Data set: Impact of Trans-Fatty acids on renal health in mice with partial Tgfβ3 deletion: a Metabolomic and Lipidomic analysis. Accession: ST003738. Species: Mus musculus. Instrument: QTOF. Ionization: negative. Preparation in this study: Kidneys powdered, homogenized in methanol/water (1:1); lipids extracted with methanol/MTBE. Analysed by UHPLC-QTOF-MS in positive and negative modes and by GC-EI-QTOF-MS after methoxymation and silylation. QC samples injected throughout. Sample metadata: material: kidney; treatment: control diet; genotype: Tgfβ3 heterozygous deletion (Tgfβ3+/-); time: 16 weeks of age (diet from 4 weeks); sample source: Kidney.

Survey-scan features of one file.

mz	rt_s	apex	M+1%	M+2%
682.393	174	5.8e3	38	-
650.368	175	8.4e3	36	-
528.310	175	6.5e3	33	-
608.357	176	2.7e4	31	-
576.331	176	7.1e3	35	-
546.282	176	5.7e3	28	-
478.295	177	1.6e5	23	-
281.249	177	7.4e3	21	-
666.394	178	1.4e4	34	13
664.383	178	1.0e4	33	-
696.409	178	7.5e3	45	-
698.424	179	1.0e4	37	11
506.326	181	6.7e3	34	-
566.347	182	4.3e4	28	7
685.402	182	1.8e4	40	10
552.331	183	9.1e3	27	-
423.252	185	9.4e3	22	8
528.310	188	5.9e3	-	-
642.400	191	5.7e4	30	7
436.284	191	4.4e4	23	-
706.426	191	6.8e3	42	-
610.373	192	1.6e4	32	10
580.362	192	7.2e3	33	-
715.368	193	9.4e3	39	-
690.398	193	7.8e3	41	-
474.193	194	1.8e4	26	4
445.239	194	8.9e3	-	-
729.384	195	2.7e4	37	11
485.283	195	1.0e4	37	-
692.412	196	5.9e3	38	-
432.279	197	5.8e3	32	-
599.321	198	8.1e4	27	7
526.352	203	6.3e4	26	5
578.346	203	1.3e4	33	-
466.331	203	1.1e4	25	-
389.193	204	7.9e3	19	-
445.239	206	9.6e3	30	-
474.193	207	1.9e4	25	7
480.310	209	2.1e4	25	6
738.454	209	5.7e3	40	-
606.377	210	6.8e3	-	-
652.384	211	1.5e4	36	-
806.216	211	7.4e3	62	24
668.414	212	9.0e3	36	23
462.300	213	3.3e4	26	7
594.342	215	1.3e4	34	-
638.400	216	7.1e3	38	-
500.209	219	5.5e4	26	5
471.255	219	2.3e4	23	-
636.388	219	8.5e3	33	-
662.403	219	6.3e3	36	-
490.179	220	1.5e4	25	33
445.255	220	1.1e4	22	-
640.351	220	6.2e3	39	-
596.357	223	1.5e4	31	16
654.366	223	1.2e4	34	11
622.340	223	7.2e3	39	18
552.367	225	8.2e3	30	-
684.410	226	7.5e3	42	-
578.347	227	1.1e4	34	-
480.311	228	2.8e5	22	3
610.374	228	6.0e4	29	7
327.233	228	2.9e4	25	3
283.264	228	1.1e4	22	-
548.297	228	9.1e3	27	-
580.234	228	6.9e3	34	21
524.301	229	1.4e5	24	5
666.399	229	2.0e4	35	-
437.268	231	1.3e4	23	-
698.425	231	1.0e4	44	14
303.233	233	3.7e4	23	-
279.233	234	1.7e4	21	-
415.209	234	1.4e4	21	-
425.163	234	9.5e3	27	21
456.182	234	8.9e3	25	-
470.161	234	7.0e3	29	-
427.228	234	5.9e3	22	-
568.364	235	1.8e5	27	5
508.341	235	2.2e4	28	6
441.208	235	8.6e3	30	-
413.213	235	8.3e3	31	-
636.352	235	6.3e3	35	-
458.003	250	8.0e3	-	-
384.984	250	7.1e3	-	-
419.257	254	8.3e3	21	-
383.983	255	2.5e4	-	-
620.357	256	1.3e4	35	-
355.029	256	9.2e3	28	-
606.377	257	9.4e3	29	12
281.010	257	7.0e3	-	-
391.209	264	2.7e4	20	3
432.182	264	2.1e4	22	4
255.233	264	2.0e4	19	-
417.208	264	1.9e4	24	-
389.213	264	1.7e4	18	-
446.161	264	1.6e4	26	6
403.229	264	1.2e4	22	-
365.209	264	7.5e3	23	-
656.397	264	7.5e3	41	14
401.164	265	1.5e4	21	21
